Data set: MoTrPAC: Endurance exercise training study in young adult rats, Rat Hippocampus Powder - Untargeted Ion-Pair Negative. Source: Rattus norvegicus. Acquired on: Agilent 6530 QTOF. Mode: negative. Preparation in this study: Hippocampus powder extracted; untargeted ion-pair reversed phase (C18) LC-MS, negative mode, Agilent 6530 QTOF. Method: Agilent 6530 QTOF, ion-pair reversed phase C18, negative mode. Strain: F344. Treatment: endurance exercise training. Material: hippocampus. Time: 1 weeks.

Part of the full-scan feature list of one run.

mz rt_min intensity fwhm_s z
1006.125 9.54 8.6e3 5 1
807.088 9.54 5.8e3 6 1
588.076 9.56 2.9e4 7 1
456.049 9.59 5.5e3 5 1
777.075 9.61 6.4e3 6 1
755.094 9.63 8.1e3 5 1
1117.135 9.64 2.3e4 5 1
1139.117 9.64 2.2e4 5 1
580.046 9.64 1.6e4 7 1
643.042 9.64 1.3e4 6 1
1161.098 9.64 1.1e4 6 1
558.065 9.66 2.1e5 6 1
525.020 9.66 7.1e3 7 1
1001.088 9.68 2.7e4 5 1
1023.071 9.68 1.7e4 7 1
1045.052 9.68 7.6e3 6 1
442.017 9.71 3.5e4 7 1
885.041 9.71 2.0e4 6 1
907.023 9.71 1.3e4 6 1
929.006 9.71 5.4e3 6 1
846.020 9.73 8.9e3 6 1
402.995 9.73 8.8e3 7 1
868.002 9.73 5.5e3 6 -
1185.091 9.78 5.4e3 5 1
764.050 9.79 5.6e3 7 1
862.017 9.79 5.6e3 5 1
980.016 9.81 2.3e5 4 1
982.991 9.81 2.0e5 4 1
742.067 9.81 6.3e4 6 1
840.035 9.81 1.9e4 5 1
1033.988 9.81 1.3e4 4 -
620.020 9.81 8.0e3 6 1
194.928 9.81 6.2e3 7 -
1017.961 9.81 6.1e3 4 -
957.968 9.81 5.8e3 4 -
784.067 9.83 1.7e4 5 1
686.099 9.84 2.7e4 5 1
762.084 9.84 1.5e4 4 1
1124.062 9.84 6.8e3 4 1
664.118 9.86 4.7e5 6 1
1026.094 9.86 1.9e4 5 1
1082.062 9.86 7.4e3 6 1
1048.076 9.86 5.3e3 4 -
1004.113 9.88 4.3e4 6 1
1113.127 9.88 6.8e3 7 1
1091.146 9.89 3.0e4 6 1
1040.963 9.89 1.9e4 6 1
700.967 9.89 1.7e4 7 1
338.989 9.91 6.3e4 6 1
678.985 9.91 6.2e4 6 1
1127.996 9.91 3.3e4 7 1
1106.014 9.91 2.8e4 6 1
766.019 9.93 2.5e5 6 1
426.023 9.93 2.0e5 7 1
572.080 9.93 3.8e4 7 1
1193.047 9.93 3.7e4 6 1
788.000 9.93 3.1e4 8 1
448.004 9.93 1.1e4 8 1
1149.979 9.93 1.0e4 7 1
853.052 9.94 1.4e5 6 1
796.030 9.94 1.1e4 6 1
511.000 9.94 1.1e4 8 1
999.110 9.94 5.4e3 7 1
875.033 9.96 2.3e4 8 1
660.974 9.96 8.7e3 5 -
809.982 9.96 5.8e3 9 -
748.008 9.98 1.7e4 5 1
780.034 9.98 9.2e3 6 1
1175.036 9.98 5.4e3 5 1
897.015 9.99 7.1e3 8 1
640.031 10.01 9.4e3 6 1
191.020 10.04 1.0e4 8 -
678.985 10.19 9.0e3 5 1
146.966 10.34 9.6e3 17 -
673.120 10.39 1.3e4 8 1
615.140 10.39 9.9e3 5 1
1021.173 10.39 5.9e3 6 1
347.048 10.39 5.4e3 7 1
629.156 10.41 3.5e5 5 1
607.174 10.41 3.2e5 5 1
303.084 10.41 3.1e5 5 1
955.228 10.41 1.0e5 5 1
651.138 10.41 6.3e4 6 1
977.210 10.41 5.7e4 6 1
285.073 10.41 5.0e4 5 1
325.065 10.41 2.1e4 6 1
999.192 10.41 1.7e4 6 1
645.124 10.41 1.0e4 6 1
971.196 10.41 9.5e3 5 1
832.061 10.41 6.9e3 9 1
593.159 10.41 6.2e3 5 1
388.061 10.41 6.1e3 7 1
993.178 10.41 6.0e3 6 1
766.157 10.48 6.4e3 4 1
788.139 10.49 1.7e4 5 1
810.122 10.49 6.5e3 5 1
462.067 10.53 3.5e4 7 1
947.122 10.53 1.1e4 5 1
925.141 10.53 1.0e4 6 1
691.276 10.54 5.9e4 5 1
484.049 10.54 2.3e4 6 1
713.259 10.54 8.0e3 6 1
969.103 10.54 7.3e3 6 1
852.172 10.54 7.2e3 5 1
991.083 10.54 5.6e3 5 -
408.130 10.56 2.2e4 7 1
345.135 10.56 1.3e4 7 1
427.138 10.56 6.4e3 7 1
430.112 10.56 6.1e3 7 1
445.059 10.56 5.6e3 6 1
601.009 10.63 9.6e3 6 1
579.027 10.64 3.1e4 6 1
686.142 10.67 1.9e4 7 1
146.966 10.69 1.3e4 13 -
784.150 10.72 3.9e4 7 1
806.132 10.72 1.2e4 6 1
991.210 10.72 7.6e3 7 1
663.114 10.82 2.1e4 5 1
320.063 10.82 1.7e4 7 1
685.096 10.82 9.3e3 5 1
849.039 10.84 1.6e4 7 1
871.022 10.84 7.3e3 8 1
744.084 10.89 2.7e4 7 1
766.065 10.89 5.5e3 8 1
728.153 10.89 5.4e3 8 1
505.989 10.91 6.2e4 8 1
1012.984 10.91 1.6e4 6 1
1034.966 10.91 1.5e4 6 1
527.971 10.91 1.5e4 9 1
1056.948 10.91 8.8e3 7 1
652.047 10.96 6.6e3 7 1
124.984 11.22 1.8e4 64 -
326.193 11.24 2.3e4 62 -
130.944 11.24 7.0e3 43 -
1124.086 11.26 6.0e3 8 1
1137.121 11.27 7.2e3 7 1
1071.175 11.29 4.7e4 7 1
1093.156 11.29 2.3e4 8 1
1115.138 11.29 1.1e4 7 1
766.105 11.36 2.6e5 7 1
788.087 11.37 6.9e4 7 1
895.046 11.37 1.8e4 7 1
810.069 11.37 1.8e4 8 1
873.063 11.37 1.5e4 6 1
1149.977 11.37 6.6e3 7 1
1065.000 11.39 7.9e3 7 1
808.118 11.47 5.8e4 7 1
830.099 11.47 2.0e4 7 1
852.084 11.47 6.3e3 7 1
212.980 11.69 6.9e3 8 -
402.297 11.91 8.6e3 10 1
399.323 11.91 7.2e3 10 1
982.991 12.24 7.5e4 4 1
980.017 12.24 6.8e4 4 1
982.991 13.15 5.2e5 3 1
980.017 13.15 4.6e5 4 1
1062.021 13.15 6.9e3 5 -
473.219 13.47 2.6e4 6 1
558.328 13.47 7.9e3 6 1
59.015 13.47 7.4e3 9 -
448.174 13.64 5.7e3 6 -
277.181 13.69 7.5e3 6 1
537.343 13.74 6.0e3 8 1
61.989 13.77 1.8e5 9 -
542.334 13.79 4.0e5 6 1
539.359 13.79 3.3e5 6 1
1019.704 13.79 1.8e4 5 1
146.966 13.79 1.2e4 62 -
515.314 13.79 7.9e3 6 1
621.362 13.79 7.1e3 6 1
838.545 13.79 5.3e3 8 1
367.212 13.90 5.8e3 7 -
654.397 14.27 7.4e3 7 1
470.247 14.30 1.6e4 19 1
996.706 14.30 5.4e3 19 -
982.960 14.33 4.8e4 15 1
979.987 14.33 3.6e4 14 1
529.338 14.37 5.9e3 8 -
265.140 14.38 1.5e4 6 1
561.337 14.42 1.6e4 12 1
298.145 14.42 1.1e4 12 -
467.090 14.42 7.8e3 11 1
722.013 14.42 5.4e3 12 -
297.144 14.43 5.8e4 10 1
146.962 14.43 1.1e4 29 -
637.041 14.43 7.1e3 10 1
552.068 14.43 6.8e3 9 -
561.344 14.45 1.7e4 11 1
382.119 14.45 1.1e4 10 1
467.096 14.45 7.4e3 10 1
806.998 14.45 5.4e3 11 1
808.574 14.53 6.5e3 13 1
389.298 14.55 5.6e3 21 1
124.982 14.60 1.6e4 35 -
481.288 14.60 9.6e3 7 -
651.066 14.62 1.0e4 9 1
566.089 14.62 9.0e3 8 -
736.040 14.62 7.8e3 7 -
496.290 14.62 6.1e3 6 -
396.138 14.63 2.2e4 7 -
953.442 14.65 8.9e3 6 1
575.373 14.67 3.9e4 5 1
396.146 14.67 2.2e4 7 1
421.226 14.67 1.6e4 5 1
980.016 14.67 1.4e4 8 -
361.184 14.67 1.3e4 4 1
566.101 14.67 8.7e3 5 -
389.309 14.67 5.6e3 8 1
931.461 14.67 5.4e3 8 -
570.275 14.70 6.1e3 8 -
736.056 14.70 5.8e3 7 -
555.274 14.72 3.5e4 7 1
982.991 14.72 1.8e4 8 -
643.288 14.72 1.4e4 7 1
640.251 14.72 5.3e3 7 1
531.273 14.73 1.8e4 5 1
874.222 14.73 8.1e3 8 1
808.594 14.73 7.5e3 10 1
959.199 14.73 6.7e3 8 1
705.269 14.75 1.3e4 11 1
789.243 14.75 1.2e4 8 1
653.245 14.77 1.6e4 9 1
982.918 14.82 1.8e4 12 -
531.233 14.82 1.5e4 4 1
325.160 14.83 1.6e5 9 1
524.239 14.83 1.1e5 11 1
589.346 14.83 3.3e4 10 1
629.274 14.83 2.3e4 12 -
609.211 14.83 2.2e4 11 1
626.300 14.83 1.8e4 12 1
606.236 14.83 1.2e4 10 1
694.182 14.83 9.5e3 12 1
850.406 14.83 6.5e3 10 1
580.074 14.83 6.4e3 10 -
410.206 14.83 6.2e3 5 1
779.153 14.83 5.6e3 12 1
410.132 14.85 2.1e4 10 1
293.157 14.85 1.1e4 5 1
495.103 14.85 8.8e3 11 1
407.157 14.85 6.5e3 10 -
658.369 14.85 5.4e3 5 1
61.985 14.87 8.3e4 12 -
605.276 14.87 5.8e4 7 1
500.241 14.87 5.4e4 6 1
602.301 14.87 4.3e4 7 1
585.212 14.87 1.2e4 6 1
868.453 14.87 8.2e3 7 1
582.240 14.87 6.6e3 6 1
59.010 14.87 6.1e3 12 -
775.217 14.88 5.6e3 6 -
665.044 14.90 6.1e3 10 -
972.298 14.92 1.3e4 6 1
578.291 14.92 6.8e3 6 1
483.237 14.95 1.4e4 5 1
630.277 14.95 8.4e3 12 -
552.233 14.95 7.2e3 6 1
146.955 14.98 1.8e4 12 -
1052.259 14.98 7.2e3 5 1
603.350 15.02 1.1e4 7 -
509.289 15.05 6.8e4 5 1
339.200 15.05 5.7e4 5 1
326.193 15.05 2.2e4 5 1
594.267 15.05 1.2e4 5 1
572.302 15.05 6.8e3 5 1
679.246 15.05 5.6e3 5 1
982.991 15.07 1.6e4 5 1
124.984 15.07 1.5e4 5 -
483.274 15.07 1.4e4 4 1
603.404 15.07 8.3e3 5 1
424.178 15.07 8.1e3 5 1
581.321 15.07 6.3e3 5 1
61.989 15.08 1.0e5 5 -
597.305 15.08 2.3e4 4 1
311.169 15.08 7.0e3 5 -
808.598 15.08 6.3e3 5 -
699.236 15.12 2.8e4 6 -
554.304 15.15 7.7e4 6 1
524.319 15.23 1.3e4 7 1
479.298 15.23 7.0e3 7 -
546.304 15.23 6.7e3 7 -
583.337 15.25 9.6e4 7 1
580.362 15.25 7.5e4 6 1
668.315 15.25 1.6e4 6 1
544.328 15.25 1.2e4 7 1
753.291 15.25 1.1e4 6 1
255.233 15.25 1.0e4 7 -
838.270 15.25 8.8e3 6 1
665.341 15.25 7.6e3 6 1
923.247 15.25 6.8e3 5 1
1104.683 15.25 5.4e3 5 1
563.272 15.25 5.3e3 6 1
662.365 15.27 7.7e3 6 -
528.310 15.28 1.5e4 7 1
1078.668 15.28 1.4e4 6 1
1004.337 15.28 6.6e3 9 1
1163.646 15.28 6.0e3 6 1
537.256 15.28 5.6e3 8 1
452.278 15.30 3.0e4 6 1
947.610 15.30 8.1e3 5 1
59.014 15.30 7.6e3 21 -
480.308 15.30 6.8e3 10 -
557.321 15.32 3.1e5 8 1
554.346 15.32 3.0e5 7 1
642.298 15.32 3.1e4 9 1
636.349 15.32 2.5e4 7 1
437.291 15.32 2.4e4 6 1
639.324 15.32 2.4e4 8 1
1049.678 15.32 1.4e4 6 1
722.534 15.32 6.7e3 5 1
1052.652 15.33 4.8e4 6 1
146.966 15.33 3.4e4 26 -
1137.630 15.33 2.0e4 7 1
812.253 15.35 1.8e4 10 1
897.231 15.35 1.3e4 9 1
727.276 15.35 1.3e4 11 -
982.208 15.35 9.7e3 9 1
1067.185 15.35 6.4e3 11 1
1152.162 15.35 5.4e3 10 -
550.334 15.36 9.6e3 8 1
281.249 15.36 5.8e3 8 1
1030.353 15.36 5.5e3 10 1
478.294 15.40 3.1e4 7 1
563.271 15.41 8.7e3 6 1
583.337 15.43 1.2e5 8 1
580.362 15.43 9.3e4 7 1
665.342 15.43 9.5e3 7 1
662.365 15.43 8.8e3 7 1
1104.684 15.43 7.3e3 5 1
668.315 15.45 1.7e4 9 1
838.269 15.45 1.4e4 9 1
753.292 15.45 1.1e4 9 1
1008.224 15.45 7.9e3 8 1
848.581 15.46 9.9e3 5 1
923.246 15.46 9.2e3 9 1
327.233 15.48 6.8e4 6 1
412.210 15.48 1.6e4 6 1
409.236 15.48 1.3e4 6 1
599.321 15.51 4.8e4 6 1
684.299 15.51 9.3e3 6 1
640.347 15.53 1.0e4 7 1
436.283 15.55 1.7e4 7 -
653.455 15.55 5.9e3 4 1
824.584 15.56 1.0e4 7 1
798.566 15.56 8.5e3 6 1
485.144 15.56 5.7e3 7 1
303.234 15.58 6.8e5 6 1
629.455 15.58 1.4e5 6 1
388.211 15.58 1.1e5 7 1
607.473 15.58 7.9e4 6 1
473.283 15.58 6.5e4 6 1
385.236 15.58 5.2e4 7 1
714.433 15.58 1.8e4 6 1
470.214 15.58 1.7e4 7 1
711.459 15.58 1.5e4 6 1
955.677 15.58 1.4e4 6 1
467.239 15.58 1.2e4 8 1
473.188 15.58 1.1e4 7 1
737.487 15.58 6.8e3 7 1
552.217 15.58 6.3e3 8 1
524.300 15.60 1.8e4 7 1
717.232 15.65 1.4e4 8 1
887.187 15.65 9.6e3 9 1
601.417 15.65 5.4e3 6 1
462.299 15.66 1.3e5 7 1
547.277 15.66 2.8e4 7 1
632.255 15.66 1.8e4 8 1
802.210 15.66 1.1e4 9 1
544.300 15.66 9.4e3 9 -
972.163 15.66 7.7e3 9 1
605.454 15.66 6.4e3 6 1
1057.141 15.66 6.3e3 9 1
364.211 15.66 6.0e3 7 -
279.233 15.68 1.7e4 6 1
361.236 15.68 5.3e3 6 1
59.015 15.70 5.7e3 24 -
567.342 15.71 5.4e3 9 -
826.786 15.76 7.8e3 21 -
389.306 15.76 5.8e3 5 -
585.352 15.80 1.9e4 8 -
582.377 15.80 1.0e4 8 -
656.832 15.80 6.6e3 23 -
741.809 15.81 7.8e3 25 -
911.764 15.85 7.8e3 19 1
1081.719 15.85 7.2e3 20 -
1166.696 15.85 6.1e3 21 -
996.741 15.90 7.2e3 20 -
571.854 15.91 5.5e3 24 -
552.351 15.95 5.6e3 9 1
480.310 15.96 5.8e4 7 1
565.287 15.96 1.5e4 7 1
650.264 15.96 8.3e3 7 1
735.243 15.96 8.1e3 6 1
562.313 15.96 5.9e3 7 -
820.219 15.96 5.9e3 6 1
905.197 15.96 5.5e3 6 1
585.352 16.01 1.6e5 9 1
582.378 16.01 1.0e5 9 1
1108.715 16.01 9.4e3 7 1
664.380 16.01 9.2e3 9 1
1193.692 16.01 6.0e3 7 1
